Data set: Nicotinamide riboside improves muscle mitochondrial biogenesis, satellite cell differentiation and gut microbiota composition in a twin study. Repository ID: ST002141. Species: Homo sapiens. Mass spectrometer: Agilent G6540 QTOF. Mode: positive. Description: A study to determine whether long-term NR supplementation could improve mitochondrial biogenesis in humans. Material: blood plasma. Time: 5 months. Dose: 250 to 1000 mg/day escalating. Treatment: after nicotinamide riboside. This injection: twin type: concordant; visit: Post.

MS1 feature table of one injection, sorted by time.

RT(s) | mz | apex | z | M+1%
637 | 240.147 | 4.1e2 | - | -
637 | 237.170 | 1.5e3 | - | -
637 | 437.346 | 1.1e3 | - | -
637 | 422.326 | 4.5e2 | - | -
638 | 209.137 | 1.2e3 | - | -
638 | 435.322 | 1.1e3 | - | -
638 | 279.159 | 5.3e2 | - | -
638 | 312.236 | 4.2e2 | - | -
638 | 193.143 | 1.2e3 | - | -
638 | 150.113 | 9.7e2 | - | -
638 | 179.128 | 7.7e2 | - | -
638 | 393.290 | 5.1e2 | - | -
639 | 383.399 | 2.3e3 | - | -
639 | 208.131 | 6.1e2 | - | -
639 | 281.197 | 5.7e2 | - | -
640 | 123.055 | 5.7e2 | - | -
640 | 295.212 | 1.1e3 | - | -
640 | 196.126 | 1.0e3 | - | -
640 | 226.162 | 6.9e2 | - | -
640 | 195.186 | 6.3e2 | - | -
640 | 240.181 | 4.8e2 | - | -
640 | 146.079 | 4.1e2 | - | -
641 | 251.185 | 1.3e3 | - | -
641 | 150.111 | 8.1e2 | - | -
641 | 424.362 | 5.6e2 | - | -
641 | 196.153 | 4.1e2 | - | -
641 | 708.510 | 1.9e3 | 1 | 57
641 | 340.350 | 5.4e2 | - | -
641 | 111.055 | 5.4e2 | - | -
642 | 707.490 | 8.7e2 | - | -
643 | 658.514 | 4.8e2 | - | -
643 | 565.566 | 2.2e3 | 1 | 45
643 | 522.595 | 6.9e2 | - | -
643 | 593.595 | 6.2e2 | - | -
643 | 754.621 | 5.2e2 | - | -
643 | 742.620 | 4.9e2 | - | -
644 | 780.634 | 5.9e2 | - | -
644 | 182.138 | 5.6e2 | - | -
644 | 794.647 | 4.6e2 | - | -
644 | 282.281 | 4.0e2 | - | -
645 | 336.321 | 6.1e2 | - | -
645 | 699.593 | 4.4e2 | - | -
645 | 395.353 | 4.9e2 | - | -
645 | 166.120 | 4.6e2 | - | -
645 | 550.629 | 4.4e2 | - | -
646 | 172.956 | 6.8e2 | - | -
646 | 208.131 | 5.1e2 | - | -
646 | 285.299 | 3.9e2 | - | -
646 | 756.635 | 4.4e2 | - | -
647 | 147.056 | 4.9e2 | - | -
648 | 226.180 | 4.9e2 | - | -
648 | 782.659 | 4.0e2 | - | -
648 | 229.199 | 5.8e2 | - | -
648 | 333.298 | 4.2e2 | - | -
649 | 325.201 | 5.3e2 | - | -
649 | 150.127 | 3.9e2 | - | -
649 | 409.373 | 6.0e2 | - | -
651 | 768.704 | 4.1e2 | - | -
651 | 272.229 | 3.9e2 | - | -
651 | 683.600 | 5.9e2 | - | -
651 | 684.606 | 4.6e2 | - | -
652 | 700.627 | 7.7e2 | 1 | 60
652 | 810.752 | 4.8e2 | - | -
652 | 340.349 | 9.6e2 | - | -
652 | 794.716 | 5.6e2 | 1 | 48
652 | 199.130 | 5.2e2 | - | -
652 | 541.444 | 4.7e2 | - | -
653 | 822.749 | 5.6e2 | - | -
653 | 823.758 | 4.8e2 | - | -
653 | 354.335 | 4.6e2 | - | -
653 | 834.757 | 4.6e2 | - | -
653 | 824.763 | 4.5e2 | - | -
653 | 877.804 | 4.0e2 | - | -
654 | 848.771 | 7.4e2 | 1 | 56
654 | 808.734 | 5.7e2 | - | -
654 | 133.086 | 5.1e2 | - | -
654 | 796.732 | 4.2e2 | - | -
654 | 378.322 | 6.9e2 | - | -
654 | 213.148 | 4.1e2 | - | -
655 | 239.082 | 1.2e3 | - | -
655 | 337.329 | 6.8e2 | - | -
655 | 850.785 | 3.7e2 | - | -
656 | 876.802 | 3.8e2 | - | -
656 | 676.676 | 5.6e2 | - | -
656 | 902.815 | 5.3e2 | - | -
656 | 820.740 | 4.7e2 | - | -
657 | 392.290 | 5.6e2 | - | -
657 | 364.311 | 4.6e2 | - | -
657 | 874.783 | 4.0e2 | - | -
657 | 216.196 | 3.9e2 | - | -
657 | 326.343 | 5.4e2 | - | -
657 | 300.201 | 4.1e2 | - | -
658 | 351.326 | 6.7e2 | - | -
658 | 277.199 | 4.5e2 | - | -
659 | 279.160 | 5.4e2 | - | -
659 | 196.125 | 4.1e2 | - | -
659 | 484.405 | 3.9e2 | - | -
659 | 257.223 | 6.5e2 | - | -
660 | 272.222 | 4.3e2 | - | -
660 | 199.131 | 4.0e2 | - | -
660 | 297.243 | 5.5e2 | - | -
660 | 290.285 | 5.0e2 | - | -
662 | 557.445 | 5.6e2 | - | -
662 | 528.430 | 4.6e2 | - | -
662 | 89.060 | 4.2e2 | - | -
662 | 227.175 | 8.9e2 | - | -
662 | 223.990 | 5.7e2 | - | -
662 | 350.295 | 5.4e2 | - | -
662 | 319.285 | 4.9e2 | - | -
663 | 227.171 | 8.5e2 | - | -
663 | 251.188 | 4.2e2 | - | -
663 | 198.185 | 4.7e2 | - | -
663 | 629.501 | 4.1e2 | - | -
663 | 147.056 | 4.0e2 | - | -
663 | 408.330 | 3.8e2 | - | -
664 | 313.329 | 6.1e2 | - | -
664 | 200.164 | 5.4e2 | - | -
664 | 396.355 | 4.5e2 | - | -
664 | 228.231 | 4.0e2 | - | -
665 | 309.298 | 8.9e2 | - | -
665 | 224.128 | 6.1e2 | - | -
665 | 277.199 | 5.9e2 | - | -
665 | 178.159 | 5.6e2 | - | -
665 | 152.100 | 4.7e2 | - | -
665 | 209.155 | 3.8e2 | - | -
665 | 226.122 | 4.5e2 | - | -
666 | 716.549 | 4.6e2 | - | -
667 | 300.200 | 1.0e3 | - | -
667 | 429.340 | 7.1e2 | - | -
667 | 213.145 | 7.7e2 | - | -
667 | 606.389 | 7.2e2 | - | -
667 | 256.264 | 7.1e2 | - | -
667 | 672.524 | 6.4e2 | 1 | 49
667 | 354.337 | 5.7e2 | - | -
667 | 216.198 | 5.2e2 | - | -
667 | 790.586 | 4.5e2 | - | -
667 | 138.102 | 4.0e2 | - | -
667 | 349.296 | 3.9e2 | - | -
668 | 251.155 | 6.7e2 | - | -
668 | 601.470 | 5.1e2 | - | -
668 | 326.340 | 4.7e2 | - | -
668 | 429.334 | 4.2e2 | - | -
668 | 759.571 | 4.1e2 | - | -
668 | 242.212 | 4.6e2 | - | -
669 | 440.383 | 4.8e2 | - | -
669 | 267.172 | 3.8e2 | - | -
670 | 422.348 | 5.7e2 | - | -
670 | 213.195 | 3.8e2 | - | -
670 | 131.163 | 3.8e2 | - | -
670 | 334.307 | 8.1e2 | - | -
670 | 306.277 | 7.0e2 | - | -
670 | 234.098 | 6.1e2 | - | -
670 | 498.400 | 5.7e2 | - | -
670 | 200.200 | 4.1e2 | - | -
671 | 514.417 | 4.8e2 | - | -
671 | 675.675 | 9.0e2 | - | -
671 | 406.201 | 5.0e2 | - | -
671 | 400.304 | 3.9e2 | - | -
671 | 169.086 | 3.9e2 | - | -
672 | 123.096 | 1.2e3 | - | -
672 | 256.175 | 6.0e2 | - | -
672 | 251.185 | 6.0e2 | - | -
672 | 245.194 | 6.0e2 | - | -
672 | 272.258 | 4.7e2 | - | -
672 | 382.332 | 4.0e2 | - | -
673 | 366.372 | 9.9e2 | - | -
673 | 352.319 | 5.8e2 | - | -
673 | 392.338 | 4.1e2 | - | -
674 | 131.163 | 4.8e2 | - | -
674 | 708.508 | 4.0e2 | - | -
674 | 383.401 | 3.9e2 | - | -
674 | 325.201 | 6.4e2 | - | -
674 | 388.252 | 5.2e2 | - | -
675 | 283.175 | 6.3e2 | - | -
675 | 454.376 | 6.2e2 | - | -
675 | 211.171 | 5.9e2 | - | -
675 | 421.353 | 4.1e2 | - | -
675 | 244.264 | 3.9e2 | - | -
676 | 367.376 | 4.3e2 | - | -
676 | 372.347 | 5.7e2 | - | -
677 | 227.173 | 1.6e3 | - | -
677 | 223.217 | 8.0e2 | - | -
677 | 72.044 | 7.6e2 | - | -
677 | 394.167 | 6.1e2 | - | -
677 | 547.397 | 6.0e2 | - | -
677 | 760.577 | 5.6e2 | - | -
677 | 256.172 | 4.7e2 | - | -
677 | 200.165 | 4.5e2 | - | -
677 | 396.357 | 4.5e2 | - | -
678 | 453.397 | 1.2e3 | - | -
678 | 462.324 | 4.1e2 | - | -
678 | 392.345 | 4.0e2 | - | -
678 | 759.570 | 3.8e2 | - | -
678 | 385.351 | 8.1e2 | - | -
678 | 300.204 | 6.9e2 | - | -
678 | 251.186 | 5.9e2 | - | -
678 | 759.573 | 5.3e2 | - | -
678 | 89.060 | 5.2e2 | - | -
678 | 147.056 | 4.6e2 | - | -
678 | 406.203 | 4.3e2 | - | -
678 | 689.521 | 4.0e2 | - | -
678 | 563.463 | 3.9e2 | - | -
679 | 206.190 | 6.1e2 | - | -
679 | 225.194 | 4.5e2 | - | -
679 | 131.082 | 5.9e2 | - | -
679 | 319.283 | 5.7e2 | - | -
679 | 272.225 | 4.7e2 | - | -
680 | 227.175 | 1.5e3 | - | -
680 | 213.196 | 8.4e2 | - | -
680 | 243.206 | 6.6e2 | - | -
680 | 344.233 | 4.7e2 | - | -
680 | 394.316 | 4.6e2 | - | -
680 | 484.401 | 4.3e2 | - | -
681 | 203.064 | 1.1e3 | - | -
681 | 153.138 | 5.6e2 | - | -
681 | 181.170 | 4.7e2 | - | -
681 | 193.143 | 8.0e2 | - | -
681 | 318.024 | 5.8e2 | - | -
681 | 629.502 | 4.4e2 | - | -
682 | 243.134 | 7.1e2 | - | -
682 | 208.169 | 6.9e2 | - | -
682 | 758.568 | 6.6e2 | - | -
682 | 572.453 | 4.3e2 | - | -
682 | 183.101 | 4.2e2 | - | -
682 | 318.316 | 4.0e2 | - | -
682 | 378.327 | 7.6e2 | - | -
682 | 176.143 | 7.3e2 | - | -
683 | 746.562 | 6.4e2 | - | -
683 | 408.329 | 6.1e2 | - | -
683 | 209.165 | 6.0e2 | - | -
683 | 782.569 | 3.9e2 | - | -
684 | 257.223 | 9.4e2 | - | -
684 | 365.345 | 8.6e2 | - | -
684 | 289.294 | 8.3e2 | - | -
684 | 429.339 | 5.9e2 | - | -
684 | 305.265 | 5.2e2 | - | -
684 | 226.123 | 4.6e2 | - | -
684 | 244.263 | 4.5e2 | - | -
684 | 146.070 | 4.0e2 | - | -
684 | 312.163 | 3.9e2 | - | -
685 | 347.316 | 7.7e2 | - | -
685 | 716.550 | 4.4e2 | - | -
685 | 227.211 | 4.5e2 | - | -
686 | 251.183 | 5.4e2 | - | -
686 | 760.577 | 4.9e2 | - | -
686 | 341.130 | 4.8e2 | - | -
687 | 218.078 | 6.3e2 | - | -
687 | 138.102 | 6.1e2 | - | -
687 | 344.228 | 5.4e2 | - | -
687 | 195.187 | 7.4e2 | - | -
687 | 352.320 | 5.8e2 | - | -
687 | 297.243 | 5.6e2 | - | -
687 | 133.080 | 5.2e2 | - | -
687 | 306.277 | 4.5e2 | - | -
687 | 110.060 | 4.3e2 | - | -
687 | 133.102 | 4.2e2 | - | -
688 | 172.098 | 5.5e2 | - | -
688 | 298.047 | 4.3e2 | - | -
688 | 169.090 | 3.9e2 | - | -
689 | 309.297 | 7.6e2 | - | -
689 | 256.174 | 7.3e2 | - | -
689 | 216.196 | 6.1e2 | - | -
689 | 349.293 | 5.8e2 | - | -
689 | 456.352 | 5.1e2 | - | -
689 | 228.231 | 5.0e2 | - | -
689 | 453.344 | 4.5e2 | - | -
689 | 196.151 | 4.4e2 | - | -
689 | 382.332 | 4.3e2 | - | -
689 | 180.101 | 3.9e2 | - | -
689 | 711.208 | 3.8e2 | - | -
689 | 290.283 | 6.8e2 | - | -
689 | 196.127 | 5.6e2 | - | -
689 | 356.077 | 5.3e2 | - | -
689 | 235.132 | 4.9e2 | - | -
690 | 157.169 | 7.2e2 | - | -
690 | 396.355 | 5.3e2 | - | -
690 | 371.329 | 3.8e2 | - | -
690 | 378.322 | 7.7e2 | - | -
690 | 676.679 | 6.1e2 | - | -
690 | 394.314 | 4.9e2 | - | -
690 | 255.205 | 4.6e2 | - | -
690 | 365.341 | 3.8e2 | - | -
691 | 343.297 | 5.6e2 | - | -
692 | 364.307 | 6.2e2 | - | -
692 | 272.186 | 5.2e2 | - | -
692 | 294.255 | 5.2e2 | - | -
692 | 396.360 | 4.2e2 | - | -
692 | 382.339 | 4.2e2 | - | -
692 | 924.013 | 7.6e2 | - | -
692 | 150.075 | 5.4e2 | - | -
692 | 341.357 | 5.2e2 | - | -
692 | 300.290 | 4.7e2 | - | -
693 | 243.207 | 8.1e2 | - | -
693 | 354.338 | 6.4e2 | - | -
693 | 538.542 | 6.0e2 | - | -
693 | 528.431 | 5.5e2 | - | -
693 | 141.102 | 4.5e2 | - | -
693 | 542.427 | 6.4e2 | - | -
694 | 319.284 | 7.0e2 | - | -
694 | 223.988 | 5.6e2 | - | -
694 | 466.373 | 5.5e2 | - | -
694 | 224.132 | 4.9e2 | - | -
694 | 167.116 | 4.1e2 | - | -
694 | 100.111 | 3.9e2 | - | -
695 | 358.093 | 9.6e2 | - | -
695 | 394.165 | 8.9e2 | - | -
695 | 124.039 | 5.8e2 | - | -
695 | 381.343 | 5.4e2 | - | -
695 | 209.132 | 4.8e2 | - | -
695 | 152.102 | 4.3e2 | - | -
695 | 139.050 | 8.7e2 | - | -
695 | 114.055 | 8.3e2 | - | -
695 | 240.200 | 5.9e2 | - | -
695 | 406.204 | 4.2e2 | - | -
695 | 294.247 | 3.9e2 | - | -
695 | 169.134 | 3.9e2 | - | -
695 | 563.470 | 3.8e2 | - | -
696 | 111.092 | 5.9e2 | - | -
696 | 153.102 | 5.6e2 | - | -
696 | 786.201 | 4.1e2 | - | -
696 | 208.136 | 3.9e2 | - | -
696 | 333.300 | 9.6e2 | - | -
696 | 214.181 | 9.0e2 | - | -
696 | 198.184 | 3.9e2 | - | -
696 | 223.176 | 3.8e2 | - | -
697 | 710.206 | 8.3e2 | - | -
697 | 601.471 | 6.6e2 | - | -
697 | 199.179 | 5.0e2 | - | -
697 | 172.133 | 4.1e2 | - | -
698 | 209.163 | 8.8e2 | - | -
698 | 288.255 | 4.8e2 | - | -
698 | 732.545 | 4.0e2 | - | -
698 | 147.055 | 5.3e2 | - | -
698 | 272.258 | 4.6e2 | - | -
699 | 171.150 | 5.7e2 | - | -
699 | 356.315 | 5.3e2 | - | -
700 | 322.285 | 9.5e2 | - | -
700 | 245.194 | 7.0e2 | - | -
700 | 645.496 | 6.6e2 | - | -
700 | 462.320 | 5.4e2 | - | -
700 | 268.225 | 4.4e2 | - | -
700 | 392.291 | 5.5e2 | - | -
700 | 211.142 | 4.9e2 | - | -
700 | 352.323 | 4.7e2 | - | -
700 | 267.172 | 4.1e2 | - | -
701 | 200.164 | 6.4e2 | - | -
701 | 279.159 | 6.4e2 | - | -
701 | 440.383 | 5.6e2 | - | -
701 | 364.306 | 4.7e2 | - | -
701 | 454.378 | 4.3e2 | - | -
701 | 114.092 | 1.1e3 | - | -
701 | 378.324 | 1.0e3 | - | -
701 | 211.174 | 4.5e2 | - | -
701 | 508.545 | 4.2e2 | - | -
701 | 199.182 | 4.1e2 | - | -
702 | 167.154 | 4.5e2 | - | -
702 | 297.246 | 4.2e2 | - | -
702 | 406.206 | 3.8e2 | - | -
703 | 157.135 | 9.2e2 | - | -
703 | 351.329 | 8.8e2 | - | -
703 | 251.155 | 7.8e2 | - | -
703 | 323.288 | 3.9e2 | - | -
703 | 199.129 | 1.1e3 | - | -
703 | 142.122 | 6.4e2 | - | -
703 | 290.286 | 5.1e2 | - | -
703 | 297.239 | 4.9e2 | - | -
703 | 294.251 | 4.2e2 | - | -
704 | 195.185 | 7.7e2 | - | -
704 | 116.071 | 5.7e2 | - | -
704 | 126.109 | 4.2e2 | - | -
704 | 197.130 | 4.0e2 | - | -
704 | 133.076 | 7.9e2 | - | -
706 | 181.169 | 6.3e2 | - | -
706 | 174.127 | 5.3e2 | - | -
706 | 394.313 | 5.0e2 | - | -
706 | 703.538 | 3.9e2 | - | -
706 | 347.315 | 6.7e2 | - | -
706 | 300.205 | 5.8e2 | - | -
706 | 238.190 | 4.3e2 | - | -
706 | 344.229 | 3.8e2 | - | -
707 | 333.303 | 5.6e2 | - | -
707 | 462.321 | 5.4e2 | - | -
707 | 306.277 | 4.9e2 | - | -
707 | 258.206 | 4.5e2 | - | -
707 | 223.215 | 4.3e2 | - | -
707 | 400.307 | 4.2e2 | - | -
707 | 169.095 | 3.9e2 | - | -
707 | 227.174 | 2.0e3 | - | -
707 | 212.170 | 8.1e2 | - | -
707 | 146.060 | 6.3e2 | - | -
707 | 240.197 | 5.6e2 | - | -
707 | 213.141 | 5.5e2 | - | -
707 | 349.294 | 5.3e2 | - | -
707 | 210.162 | 3.8e2 | - | -
708 | 372.351 | 5.8e2 | - | -
708 | 256.176 | 5.6e2 | - | -
708 | 131.162 | 5.5e2 | - | -
708 | 356.077 | 4.7e2 | - | -
709 | 251.185 | 7.8e2 | - | -
709 | 256.263 | 7.4e2 | - | -
